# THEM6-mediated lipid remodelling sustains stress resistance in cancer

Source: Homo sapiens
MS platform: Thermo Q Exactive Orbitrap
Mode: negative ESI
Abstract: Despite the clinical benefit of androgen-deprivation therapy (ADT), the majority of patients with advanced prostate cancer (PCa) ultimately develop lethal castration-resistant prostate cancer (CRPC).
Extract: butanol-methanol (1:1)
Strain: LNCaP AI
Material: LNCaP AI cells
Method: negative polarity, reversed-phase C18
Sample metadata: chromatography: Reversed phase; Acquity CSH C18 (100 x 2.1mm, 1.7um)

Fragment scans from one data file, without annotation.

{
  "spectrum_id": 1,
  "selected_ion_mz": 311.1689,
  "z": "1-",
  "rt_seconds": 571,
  "mass": [311.169, 183.012, 91.325],
  "relInt": [100, 4, 2]
}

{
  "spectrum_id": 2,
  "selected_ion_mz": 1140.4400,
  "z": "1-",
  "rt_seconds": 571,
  "mass": [846.504, 216.929, 281.250, 726.545, 198.919, 1051.767, 242.201, 272.261, 527.617, 472.208, 460.365, 294.156, 208.795, 405.134, 267.333],
  "relInt": [100, 70, 34, 27, 24, 23, 19, 18, 17, 17, 17, 17, 16, 15, 15]
}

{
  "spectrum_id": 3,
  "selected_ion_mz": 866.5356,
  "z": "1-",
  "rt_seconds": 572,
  "mass": [305.248, 283.265, 768.562, 96.970, 369.449, 278.841, 482.511, 448.255, 78.958],
  "relInt": [100, 33, 27, 11, 8, 8, 8, 8, 7]
}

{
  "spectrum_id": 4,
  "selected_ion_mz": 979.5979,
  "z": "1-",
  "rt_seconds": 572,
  "mass": [96.970, 78.959, 769.630, 629.918, 800.320, 205.023, 99.133, 85.950, 117.029, 92.891],
  "relInt": [100, 45, 13, 8, 8, 7, 7, 7, 7, 6]
}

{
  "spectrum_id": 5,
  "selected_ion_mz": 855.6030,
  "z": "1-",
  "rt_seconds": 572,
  "mass": [96.970, 78.959, 743.609, 281.250, 586.971, 282.252, 295.266, 476.409, 305.249],
  "relInt": [100, 33, 11, 4, 3, 3, 3, 2, 2]
}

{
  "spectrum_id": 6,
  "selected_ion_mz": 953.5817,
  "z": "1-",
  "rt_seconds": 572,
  "mass": [96.970, 78.959, 855.602, 743.605, 176.936, 404.768, 555.023, 194.947, 262.975],
  "relInt": [100, 24, 18, 13, 4, 4, 4, 3, 3]
}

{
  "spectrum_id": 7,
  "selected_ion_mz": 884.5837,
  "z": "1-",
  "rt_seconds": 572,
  "mass": [96.970, 78.959, 783.079, 205.921, 209.205, 446.760, 555.433, 337.173, 75.885],
  "relInt": [100, 28, 3, 3, 3, 3, 3, 3, 3]
}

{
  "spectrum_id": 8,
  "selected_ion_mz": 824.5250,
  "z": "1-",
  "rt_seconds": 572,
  "mass": [281.249, 726.545, 307.265, 462.301, 279.233, 96.969, 444.288, 78.959, 403.262, 727.545, 282.252],
  "relInt": [100, 27, 19, 7, 4, 4, 3, 3, 3, 3, 2]
}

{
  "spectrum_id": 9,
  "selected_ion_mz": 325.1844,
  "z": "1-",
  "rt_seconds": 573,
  "mass": [325.185, 183.012, 315.724, 56.937, 78.899],
  "relInt": [100, 2, 1, 1, 1]
}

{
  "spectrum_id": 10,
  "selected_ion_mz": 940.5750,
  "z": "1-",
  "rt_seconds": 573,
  "mass": [337.312, 755.559, 152.996, 473.302, 842.596, 281.248, 96.970, 78.958, 417.239, 541.255, 253.218, 67.097, 82.990],
  "relInt": [100, 79, 62, 53, 45, 45, 39, 24, 10, 9, 9, 6, 6]
}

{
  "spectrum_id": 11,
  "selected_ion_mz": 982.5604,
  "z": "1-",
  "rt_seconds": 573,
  "mass": [96.970, 78.959, 176.936, 194.947, 394.021, 598.869, 330.709, 68.964, 71.894],
  "relInt": [100, 32, 17, 13, 4, 3, 3, 3, 2]
}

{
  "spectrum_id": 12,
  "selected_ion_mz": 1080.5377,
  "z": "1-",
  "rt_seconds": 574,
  "mass": [96.970, 78.959, 194.947, 176.936, 884.584, 540.797, 446.530, 361.301, 389.123, 167.875, 242.735, 89.958, 126.051],
  "relInt": [100, 40, 19, 19, 16, 3, 3, 3, 3, 3, 3, 3, 2]
}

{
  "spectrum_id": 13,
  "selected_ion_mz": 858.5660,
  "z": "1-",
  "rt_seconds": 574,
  "mass": [96.970, 281.248, 309.281, 78.959, 798.605, 255.233, 361.292, 391.809, 382.952, 96.092, 93.955],
  "relInt": [100, 86, 36, 25, 21, 5, 5, 5, 4, 4, 4]
}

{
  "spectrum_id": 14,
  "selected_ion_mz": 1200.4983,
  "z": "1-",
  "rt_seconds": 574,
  "mass": [216.929, 198.918, 96.970, 314.905, 130.977, 406.828, 1062.736, 186.025, 373.270, 89.121, 97.096, 139.967, 371.242],
  "relInt": [100, 60, 33, 9, 8, 7, 7, 6, 6, 6, 6, 5, 5]
}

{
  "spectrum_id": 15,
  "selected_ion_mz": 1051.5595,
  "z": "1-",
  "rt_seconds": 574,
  "mass": [96.970, 855.608, 78.959, 137.897, 649.433, 576.284, 458.355, 540.519, 358.743],
  "relInt": [100, 44, 41, 15, 12, 12, 12, 11, 10]
}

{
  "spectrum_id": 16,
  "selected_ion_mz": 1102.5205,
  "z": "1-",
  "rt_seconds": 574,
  "mass": [216.928, 198.918, 96.969, 78.959, 981.625, 176.936, 720.919, 784.060, 1059.940, 219.179, 390.402, 168.178],
  "relInt": [100, 59, 30, 22, 5, 5, 5, 5, 4, 4, 4, 4]
}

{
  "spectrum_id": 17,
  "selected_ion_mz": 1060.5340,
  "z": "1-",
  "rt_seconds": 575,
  "mass": [864.577, 842.598, 337.312, 755.556, 714.330, 473.300, 152.997, 214.231, 238.145, 542.620, 654.580],
  "relInt": [100, 98, 37, 32, 23, 21, 21, 20, 18, 17, 16]
}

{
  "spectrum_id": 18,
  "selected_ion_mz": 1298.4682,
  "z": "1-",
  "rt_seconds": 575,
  "mass": [216.929, 198.917, 314.906, 96.969, 176.936, 233.732, 286.097, 309.227, 239.180],
  "relInt": [100, 47, 34, 29, 8, 8, 8, 7, 7]
}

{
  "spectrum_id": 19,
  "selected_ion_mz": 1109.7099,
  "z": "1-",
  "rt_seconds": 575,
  "mass": [152.996, 1109.704, 78.959, 253.216, 445.397, 281.247, 600.470, 701.757, 540.801, 257.736, 84.080],
  "relInt": [100, 24, 21, 19, 16, 14, 13, 13, 13, 12, 11]
}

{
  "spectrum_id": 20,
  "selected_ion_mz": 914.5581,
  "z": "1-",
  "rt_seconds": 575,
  "mass": [311.297, 729.545, 447.289, 152.996, 281.249, 816.576, 78.959, 348.401],
  "relInt": [100, 86, 46, 31, 23, 22, 20, 14]
}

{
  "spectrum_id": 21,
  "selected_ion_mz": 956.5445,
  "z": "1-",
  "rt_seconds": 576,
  "mass": [96.970, 176.936, 788.875, 96.926, 203.789],
  "relInt": [100, 29, 15, 14, 12]
}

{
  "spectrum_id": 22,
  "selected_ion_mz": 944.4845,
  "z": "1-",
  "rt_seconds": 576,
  "mass": [307.265, 726.545, 241.012, 283.264, 846.505, 279.233, 198.918, 281.250, 96.970, 361.312, 78.959, 692.009, 863.615, 640.481, 487.468, 201.882],
  "relInt": [100, 62, 50, 50, 38, 37, 20, 19, 18, 17, 17, 10, 10, 9, 8, 8]
}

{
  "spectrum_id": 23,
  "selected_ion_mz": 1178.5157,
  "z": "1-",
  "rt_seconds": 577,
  "mass": [96.970, 884.589, 194.947, 176.936, 919.286, 402.822, 157.096, 202.004, 135.895],
  "relInt": [100, 51, 40, 15, 9, 8, 7, 6, 6]
}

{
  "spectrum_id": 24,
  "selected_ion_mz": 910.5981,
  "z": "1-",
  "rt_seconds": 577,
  "mass": [96.970, 78.959],
  "relInt": [100, 32]
}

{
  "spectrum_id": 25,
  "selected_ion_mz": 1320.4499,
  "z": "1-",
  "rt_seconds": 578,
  "mass": [318.877, 300.866, 336.888, 216.928, 198.918, 528.398, 758.279, 109.926, 99.009],
  "relInt": [100, 82, 72, 21, 19, 11, 11, 10, 9]
}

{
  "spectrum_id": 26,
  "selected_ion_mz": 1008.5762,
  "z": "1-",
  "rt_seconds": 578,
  "mass": [96.970, 78.959, 176.936, 305.249, 194.947, 768.565, 381.231, 411.180],
  "relInt": [100, 25, 15, 9, 8, 2, 2, 2]
}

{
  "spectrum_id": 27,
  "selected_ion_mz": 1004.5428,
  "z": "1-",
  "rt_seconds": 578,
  "mass": [198.918, 96.970, 216.928, 78.959, 414.434, 377.173, 190.954, 292.158, 101.888],
  "relInt": [100, 81, 53, 39, 8, 7, 6, 6, 6]
}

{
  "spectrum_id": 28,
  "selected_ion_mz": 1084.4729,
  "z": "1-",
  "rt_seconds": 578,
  "mass": [305.249, 888.523, 216.929, 768.558, 198.918, 283.265, 96.970, 78.959, 152.996, 668.196, 868.534, 85.866, 181.227],
  "relInt": [100, 52, 49, 46, 34, 33, 32, 26, 24, 7, 7, 6, 5]
}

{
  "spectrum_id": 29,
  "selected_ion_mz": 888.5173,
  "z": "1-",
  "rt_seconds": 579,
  "mass": [305.249, 283.264, 768.555, 96.970, 773.094, 168.027, 171.143, 78.959, 348.252, 505.680],
  "relInt": [100, 41, 25, 17, 4, 4, 4, 4, 4, 4]
}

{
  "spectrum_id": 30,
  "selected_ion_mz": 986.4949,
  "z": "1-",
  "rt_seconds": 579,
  "mass": [305.249, 768.558, 283.265, 888.517, 96.970, 78.959, 198.918, 480.313, 216.929, 140.012, 540.241, 278.190, 536.828],
  "relInt": [100, 48, 37, 23, 21, 14, 9, 4, 4, 4, 2, 2, 2]
}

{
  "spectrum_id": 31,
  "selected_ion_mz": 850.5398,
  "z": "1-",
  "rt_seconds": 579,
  "mass": [307.265, 752.564, 462.299, 281.248, 333.281],
  "relInt": [100, 25, 9, 3, 2]
}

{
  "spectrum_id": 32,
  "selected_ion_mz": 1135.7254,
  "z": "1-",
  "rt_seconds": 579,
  "mass": [152.996, 253.218, 1135.721, 281.248, 407.222, 389.210, 78.959, 708.055, 475.250, 196.172, 97.089, 186.104],
  "relInt": [100, 48, 23, 22, 19, 8, 7, 5, 5, 5, 5, 5]
}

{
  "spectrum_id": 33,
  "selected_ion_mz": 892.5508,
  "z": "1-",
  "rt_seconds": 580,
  "mass": [305.249, 309.281, 331.265, 794.575, 283.265, 506.322, 96.970, 78.959, 140.012, 480.307, 196.039, 328.315, 662.987, 327.025, 539.149, 764.303, 73.098, 216.152],
  "relInt": [100, 34, 32, 30, 13, 8, 5, 5, 4, 4, 3, 2, 2, 2, 2, 2, 2, 2]
}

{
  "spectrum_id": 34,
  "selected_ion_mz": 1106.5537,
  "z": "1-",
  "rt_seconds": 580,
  "mass": [96.970, 78.959, 305.249, 176.936, 194.946, 910.600, 768.555, 283.264, 198.918, 888.518, 990.454, 216.928, 218.997, 318.877, 1054.568, 864.205, 691.780, 378.058, 137.973],
  "relInt": [100, 38, 28, 25, 21, 17, 14, 12, 6, 6, 5, 4, 3, 3, 3, 3, 3, 3, 3]
}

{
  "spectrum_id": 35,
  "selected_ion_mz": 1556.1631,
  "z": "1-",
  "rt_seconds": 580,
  "mass": [305.249, 768.556, 283.265, 1455.680, 406.920, 380.207, 321.809, 313.672, 192.251, 173.293, 110.055],
  "relInt": [100, 52, 47, 9, 7, 6, 6, 5, 5, 4, 3]
}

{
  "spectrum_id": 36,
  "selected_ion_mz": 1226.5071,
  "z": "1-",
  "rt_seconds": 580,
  "mass": [216.929, 198.918, 96.970, 314.906, 463.456, 668.775, 939.733, 414.695, 1004.137, 300.287, 742.548, 194.947, 111.097, 333.903, 86.042, 97.002, 94.876, 190.148],
  "relInt": [100, 64, 35, 11, 9, 8, 8, 7, 7, 6, 6, 6, 6, 6, 5, 5, 5, 5]
}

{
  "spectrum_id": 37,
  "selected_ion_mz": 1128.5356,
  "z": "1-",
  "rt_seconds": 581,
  "mass": [198.918, 216.928, 96.970, 78.959, 1110.989, 430.388, 315.088, 426.821, 95.108],
  "relInt": [100, 90, 53, 34, 8, 8, 7, 7, 7]
}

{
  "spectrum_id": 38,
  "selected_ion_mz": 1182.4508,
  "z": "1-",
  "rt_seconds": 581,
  "mass": [216.929, 888.518, 768.558, 198.919, 305.249, 1087.515, 314.904, 116.132, 164.197, 93.909],
  "relInt": [100, 96, 35, 33, 26, 19, 18, 15, 15, 15]
}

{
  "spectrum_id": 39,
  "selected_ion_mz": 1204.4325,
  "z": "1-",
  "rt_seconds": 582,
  "mass": [96.970, 305.250, 910.616, 194.946, 300.867, 768.560, 176.936, 260.836, 670.574, 216.928, 941.577, 732.337, 446.232, 715.613, 508.058, 123.137, 83.948, 213.865],
  "relInt": [100, 63, 48, 29, 23, 22, 21, 21, 21, 21, 21, 19, 18, 18, 17, 17, 15, 14]
}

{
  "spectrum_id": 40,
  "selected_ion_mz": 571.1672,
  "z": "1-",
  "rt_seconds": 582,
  "mass": [473.190, 474.192, 491.202, 562.231, 557.178, 492.088, 512.802],
  "relInt": [100, 9, 3, 2, 2, 2, 2]
}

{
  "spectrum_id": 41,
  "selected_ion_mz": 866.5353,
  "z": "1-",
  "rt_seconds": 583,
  "mass": [305.249, 283.264, 768.558, 480.312, 140.012],
  "relInt": [100, 42, 28, 6, 3]
}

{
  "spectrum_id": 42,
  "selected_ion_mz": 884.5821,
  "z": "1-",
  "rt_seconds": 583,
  "mass": [96.970, 78.959, 281.249],
  "relInt": [100, 28, 7]
}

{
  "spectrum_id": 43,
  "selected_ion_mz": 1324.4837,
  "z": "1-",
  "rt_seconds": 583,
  "mass": [216.929, 198.918, 96.970, 1143.021, 668.009, 493.357, 447.771, 522.910, 454.887, 258.786, 113.893, 138.922],
  "relInt": [100, 46, 18, 16, 15, 14, 13, 13, 12, 12, 10, 10]
}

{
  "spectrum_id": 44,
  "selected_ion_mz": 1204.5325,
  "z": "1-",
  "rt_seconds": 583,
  "mass": [96.970, 194.946, 305.250, 910.602, 1190.227, 216.929, 210.050, 574.427, 318.876, 242.262],
  "relInt": [100, 27, 20, 20, 18, 17, 16, 14, 12, 12]
}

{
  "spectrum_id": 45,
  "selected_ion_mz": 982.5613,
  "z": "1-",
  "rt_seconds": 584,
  "mass": [96.970, 78.959, 176.936, 194.947, 113.025, 161.826, 217.230],
  "relInt": [100, 37, 22, 8, 4, 4, 4]
}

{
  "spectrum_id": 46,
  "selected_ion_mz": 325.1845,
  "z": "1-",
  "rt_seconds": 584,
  "mass": [325.184, 183.012, 237.824, 73.053],
  "relInt": [100, 3, 1, 1]
}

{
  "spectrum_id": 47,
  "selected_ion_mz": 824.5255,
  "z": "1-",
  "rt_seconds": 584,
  "mass": [279.233, 281.248, 307.264, 726.546, 421.015, 782.752, 137.107, 78.959, 59.055],
  "relInt": [100, 52, 47, 26, 7, 6, 6, 6, 5]
}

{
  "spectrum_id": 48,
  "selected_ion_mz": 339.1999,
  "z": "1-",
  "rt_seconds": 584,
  "mass": [339.200, 193.880, 96.969],
  "relInt": [100, 2, 2]
}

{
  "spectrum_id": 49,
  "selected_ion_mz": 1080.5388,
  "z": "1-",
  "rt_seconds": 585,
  "mass": [96.970, 78.959, 194.947, 176.936, 884.591, 652.262, 930.551, 781.717, 779.973, 194.185],
  "relInt": [100, 31, 30, 19, 9, 7, 7, 6, 5, 5]
}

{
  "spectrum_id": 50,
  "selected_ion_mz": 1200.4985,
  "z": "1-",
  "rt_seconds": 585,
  "mass": [216.928, 198.919, 96.970, 1147.070, 83.998, 1041.537, 1163.687, 194.946, 530.122, 246.995, 142.925],
  "relInt": [100, 43, 19, 11, 11, 10, 10, 9, 9, 8, 8]
}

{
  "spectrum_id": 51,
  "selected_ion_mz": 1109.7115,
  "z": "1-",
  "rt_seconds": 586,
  "mass": [152.996, 253.217, 78.959, 1109.718, 1065.253, 281.248, 227.202, 811.670, 96.969, 962.563, 218.211, 260.971, 108.093],
  "relInt": [100, 45, 23, 18, 16, 15, 15, 14, 14, 13, 12, 11, 10]
}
